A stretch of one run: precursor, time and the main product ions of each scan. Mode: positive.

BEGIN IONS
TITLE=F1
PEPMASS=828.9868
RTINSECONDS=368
102.0452 349
111.0480 36
113.0350 53
117.0652 84
124.0533 341
131.0410 65
133.0567 999
134.0599 64
144.0455 32
146.0613 261
155.0646 228
159.0668 34
168.0684 89
175.0575 77
177.0732 514
178.0753 48
190.0784 35
199.0799 68
219.0739 26
221.0888 104
265.1068 40
309.1208 27
END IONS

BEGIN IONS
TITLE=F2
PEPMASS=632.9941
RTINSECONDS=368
102.0453 461
111.0477 45
113.0349 38
115.0499 30
117.0649 39
124.0533 370
131.0406 40
133.0569 999
134.0597 50
144.0452 31
146.0615 233
155.0647 165
159.0656 25
168.0698 62
175.0564 38
177.0733 460
178.0759 42
199.0805 44
221.0898 62
265.1055 22
END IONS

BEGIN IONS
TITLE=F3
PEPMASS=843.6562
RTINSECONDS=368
102.0452 331
113.0349 37
117.0651 63
124.0532 333
131.0415 88
133.0569 999
134.0595 64
144.0444 62
146.0611 270
155.0647 239
159.0665 49
166.0531 42
168.0689 84
175.0570 96
177.0729 680
178.0759 50
188.0620 34
199.0812 92
219.0736 36
221.0896 152
265.1057 50
309.1208 33
END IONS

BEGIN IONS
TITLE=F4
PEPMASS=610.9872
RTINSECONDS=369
102.0446 469
111.0478 105
115.0498 34
117.0640 36
120.0517 26
124.0527 375
131.0422 93
133.0567 999
134.0594 75
142.0584 43
146.0618 331
155.0647 193
159.0657 50
166.0518 26
168.0686 73
175.0575 47
177.0730 431
178.0750 55
180.0614 33
199.0809 25
221.0911 83
265.1044 32
END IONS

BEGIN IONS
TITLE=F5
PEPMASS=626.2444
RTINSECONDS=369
102.0451 468
115.0487 72
117.0661 71
124.0531 436
131.0414 50
133.0566 999
134.0592 59
144.0451 149
146.0615 240
155.0638 145
166.0539 67
168.0684 103
175.0568 82
177.0732 602
178.0772 60
190.0780 62
199.0803 44
221.0887 124
393.1278 49
437.1377 52
481.1591 53
569.1846 59
END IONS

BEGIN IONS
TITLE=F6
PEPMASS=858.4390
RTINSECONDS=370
102.0581 310
111.0623 32
113.0491 57
117.0798 80
124.0689 350
131.0574 71
133.0736 999
134.0764 58
144.0631 31
146.0799 248
155.0841 207
159.0857 49
166.0747 37
168.0902 87
175.0789 91
177.0956 598
178.0977 46
190.1008 42
199.1059 111
219.1010 41
221.1174 153
265.1383 50
END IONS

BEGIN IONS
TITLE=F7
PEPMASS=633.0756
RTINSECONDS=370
89.0513 23
102.0582 550
111.0616 58
113.0493 50
115.0636 34
117.0801 66
124.0688 397
131.0567 50
133.0734 999
134.0758 76
146.0798 284
155.0844 212
157.0697 21
159.0856 45
168.0907 67
175.0789 58
177.0953 467
178.0983 52
190.1008 25
199.1060 28
221.1177 81
265.1385 32
END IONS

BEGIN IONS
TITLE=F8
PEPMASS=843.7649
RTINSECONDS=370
102.0580 284
111.0618 38
113.0484 72
117.0796 49
124.0688 341
131.0568 73
133.0733 999
134.0769 50
146.0798 262
155.0841 227
159.0868 40
161.1012 28
166.0717 27
168.0909 98
175.0791 96
177.0951 535
178.0987 57
190.1013 32
199.1053 75
221.1165 147
265.1368 35
309.1608 43
END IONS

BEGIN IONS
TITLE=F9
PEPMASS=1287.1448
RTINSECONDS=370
102.0575 73
113.0479 88
117.0791 71
124.0689 122
131.0578 134
133.0733 999
134.0768 66
146.0795 120
155.0844 80
159.0857 56
168.0917 62
175.0796 158
177.0951 635
199.1066 70
219.1006 80
221.1176 190
265.1395 139
309.1601 73
353.1846 68
397.2059 55
441.2282 57
1287.1282 173
END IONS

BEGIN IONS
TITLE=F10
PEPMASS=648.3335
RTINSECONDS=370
102.0578 451
111.0629 39
113.0494 44
117.0805 62
124.0684 418
131.0570 64
133.0732 999
134.0756 89
144.0629 176
146.0797 331
155.0839 159
166.0728 81
168.0896 101
175.0789 60
177.0957 516
178.0979 50
188.0851 66
190.1016 45
199.1064 41
221.1170 114
349.1489 39
437.1959 38
END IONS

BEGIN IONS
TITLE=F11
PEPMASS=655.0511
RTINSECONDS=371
89.0464 22
102.0528 514
111.0565 41
113.0425 41
115.0577 35
117.0738 54
124.0623 412
131.0504 56
133.0665 999
134.0690 62
146.0723 246
155.0760 172
159.0777 32
168.0812 76
175.0701 56
177.0862 449
178.0885 37
199.0950 35
221.1055 68
265.1271 21
END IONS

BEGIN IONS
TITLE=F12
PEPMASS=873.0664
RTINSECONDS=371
102.0525 298
113.0422 43
115.0578 24
117.0736 67
124.0620 386
131.0506 72
133.0661 999
134.0692 72
146.0719 272
155.0757 274
159.0778 47
168.0814 125
175.0697 97
177.0859 660
178.0883 52
190.0911 47
199.0952 102
219.0888 41
221.1055 148
243.1155 27
265.1238 42
309.1431 24
END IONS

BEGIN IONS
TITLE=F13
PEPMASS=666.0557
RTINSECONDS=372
102.0526 505
111.0561 40
113.0429 34
115.0577 30
117.0732 59
124.0623 416
131.0506 52
133.0665 999
134.0690 67
146.0719 280
155.0760 201
159.0772 40
168.0813 56
175.0699 58
177.0860 517
178.0890 42
199.0952 40
219.0897 21
221.1058 79
END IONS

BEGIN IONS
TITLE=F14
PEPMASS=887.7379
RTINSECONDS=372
102.0525 318
111.0563 35
113.0429 49
117.0736 74
124.0621 348
131.0500 74
133.0664 999
134.0693 82
146.0719 266
155.0761 237
159.0777 43
168.0812 94
175.0695 105
177.0857 644
178.0890 50
190.0910 54
199.0953 104
212.1024 31
219.0900 45
221.1057 169
243.1148 33
265.1246 58
END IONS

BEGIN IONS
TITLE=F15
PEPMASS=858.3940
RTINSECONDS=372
102.0522 275
113.0417 54
115.0579 42
117.0729 53
124.0619 352
131.0495 70
133.0659 999
134.0704 68
146.0719 277
155.0755 225
159.0759 30
161.0922 44
168.0823 200
175.0708 120
177.0861 604
178.0895 41
190.0932 45
199.0959 114
219.0879 47
221.1050 110
243.1137 29
265.1243 57
END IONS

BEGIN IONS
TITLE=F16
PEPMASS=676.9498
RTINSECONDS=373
102.0359 487
111.0382 37
113.0239 44
115.0391 29
117.0544 64
124.0421 400
131.0284 50
133.0448 999
134.0472 71
146.0480 245
155.0506 198
159.0507 34
168.0537 66
175.0404 72
177.0569 476
178.0595 42
199.0625 52
221.0687 73
END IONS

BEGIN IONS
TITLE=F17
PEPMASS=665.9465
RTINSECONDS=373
102.0356 499
111.0384 50
113.0244 36
115.0390 29
117.0541 57
124.0416 436
131.0289 46
133.0443 999
134.0472 59
146.0476 263
155.0504 203
159.0518 38
168.0540 64
175.0412 63
177.0567 462
178.0595 43
199.0625 38
221.0689 67
END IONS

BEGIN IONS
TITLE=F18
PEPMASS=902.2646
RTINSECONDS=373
102.0354 296
113.0243 59
117.0542 67
124.0420 305
131.0286 90
133.0444 999
134.0470 69
146.0479 297
155.0500 220
159.0510 48
161.0661 32
168.0542 115
175.0403 108
177.0567 679
178.0588 50
190.0597 40
199.0623 92
219.0532 45
221.0685 153
243.0741 41
265.0820 51
309.0926 27
END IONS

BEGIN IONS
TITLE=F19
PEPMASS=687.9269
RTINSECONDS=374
102.0319 505
111.0334 39
113.0202 54
115.0347 30
117.0500 54
124.0373 427
131.0238 57
133.0396 999
134.0419 57
146.0423 282
155.0442 189
159.0453 31
168.0475 62
175.0347 61
177.0502 485
178.0527 42
199.0544 51
221.0603 80
END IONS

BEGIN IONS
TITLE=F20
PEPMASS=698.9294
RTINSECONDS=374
102.0320 487
111.0332 38
113.0199 36
115.0347 24
117.0497 55
124.0374 434
131.0244 71
133.0397 999
134.0416 69
146.0423 319
155.0443 213
159.0451 36
168.0475 79
175.0342 73
177.0502 523
178.0526 49
190.0523 23
199.0551 45
219.0459 24
221.0604 89
265.0711 27
END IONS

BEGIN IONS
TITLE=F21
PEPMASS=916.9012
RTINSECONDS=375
102.0316 283
111.0326 38
113.0199 54
115.0344 29
117.0500 81
124.0371 328
131.0236 76
133.0392 999
134.0419 65
146.0420 263
155.0441 202
159.0459 45
161.0603 42
168.0473 93
175.0343 96
177.0499 549
178.0523 57
190.0533 34
199.0547 93
219.0454 35
221.0605 159
265.0711 50
END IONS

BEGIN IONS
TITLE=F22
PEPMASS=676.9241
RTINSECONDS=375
102.0315 480
111.0330 51
113.0194 52
115.0356 40
117.0504 95
124.0366 450
131.0236 61
133.0391 999
134.0420 69
146.0424 309
155.0439 194
159.0454 41
164.0468 24
168.0476 70
175.0346 64
177.0500 486
178.0520 67
190.0523 24
199.0549 40
219.0459 24
221.0600 111
265.0697 23
END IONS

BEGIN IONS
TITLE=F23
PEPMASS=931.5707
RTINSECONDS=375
102.0316 286
113.0199 59
117.0495 73
124.0369 330
131.0240 79
133.0393 999
134.0411 57
146.0421 251
155.0444 225
157.0306 29
159.0454 44
168.0476 114
175.0345 114
177.0499 616
178.0522 42
190.0530 44
199.0544 124
219.0452 50
221.0605 155
243.0657 45
265.0704 57
309.0807 39
END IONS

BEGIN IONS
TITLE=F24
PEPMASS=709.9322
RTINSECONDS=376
102.0320 473
111.0336 51
113.0199 41
115.0348 28
117.0497 59
124.0371 411
131.0234 59
133.0395 999
134.0418 56
146.0424 269
155.0443 196
159.0448 34
168.0473 66
175.0341 67
177.0499 460
178.0523 36
190.0526 25
199.0549 48
221.0601 77
265.0708 23
END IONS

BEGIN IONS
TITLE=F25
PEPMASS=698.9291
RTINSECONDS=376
102.0317 493
111.0337 38
113.0196 49
115.0348 34
117.0491 71
124.0370 437
131.0242 65
133.0392 999
134.0421 67
146.0421 286
155.0444 217
159.0460 35
168.0469 92
175.0338 64
177.0497 501
178.0518 48
190.0528 25
199.0547 53
221.0605 85
265.0709 25
END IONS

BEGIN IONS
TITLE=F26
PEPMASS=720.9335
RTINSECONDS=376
102.0320 441
111.0342 36
113.0196 34
115.0343 25
117.0496 59
124.0371 466
131.0238 56
133.0396 999
134.0417 59
146.0424 283
155.0444 219
159.0445 28
168.0475 79
175.0347 59
177.0501 513
178.0529 45
190.0528 25
199.0553 54
219.0450 21
221.0602 93
265.0703 24
END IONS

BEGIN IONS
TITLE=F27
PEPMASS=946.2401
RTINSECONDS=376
102.0316 251
113.0196 57
115.0339 30
117.0497 76
124.0368 293
131.0239 89
133.0392 999
134.0410 65
146.0417 250
155.0441 174
159.0446 46
168.0473 128
175.0341 97
177.0496 628
178.0527 45
190.0520 50
199.0551 100
219.0450 43
221.0605 156
243.0664 35
265.0702 50
309.0815 32
END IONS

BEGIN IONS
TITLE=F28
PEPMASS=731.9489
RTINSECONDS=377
102.0336 444
111.0352 38
113.0224 46
115.0365 30
117.0518 64
124.0393 431
131.0263 54
133.0419 999
134.0441 69
146.0445 283
155.0470 212
159.0481 38
168.0500 84
175.0369 63
177.0530 524
178.0549 45
190.0555 27
199.0576 55
221.0641 91
265.0752 24
END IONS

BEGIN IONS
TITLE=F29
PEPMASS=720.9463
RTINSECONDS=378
102.0332 491
111.0349 59
113.0210 43
115.0365 31
117.0515 63
124.0391 451
131.0259 66
133.0413 999
134.0439 50
146.0443 271
155.0468 213
159.0476 37
161.0629 21
168.0498 87
175.0364 84
177.0528 494
178.0553 45
190.0557 29
199.0578 58
219.0495 29
221.0637 89
265.0750 21
END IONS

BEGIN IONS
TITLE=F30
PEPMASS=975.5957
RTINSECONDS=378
102.0331 271
113.0207 49
117.0516 67
124.0389 285
131.0258 80
133.0415 999
134.0439 63
146.0442 247
155.0464 204
159.0470 48
161.0628 36
168.0499 120
175.0369 116
177.0527 599
178.0543 44
190.0560 50
199.0576 95
219.0485 45
221.0640 158
243.0694 51
265.0757 60
309.0868 34
END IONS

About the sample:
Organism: Homo sapiens
MS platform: maXis
Preparation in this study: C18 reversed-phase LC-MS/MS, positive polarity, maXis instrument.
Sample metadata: clinical group: inflammatory bowel disease; method: C18 LC-MS/MS, positive mode, maXis; material: stool
Data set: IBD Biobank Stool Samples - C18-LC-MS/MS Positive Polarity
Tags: Human, IBD, Stool
Accession: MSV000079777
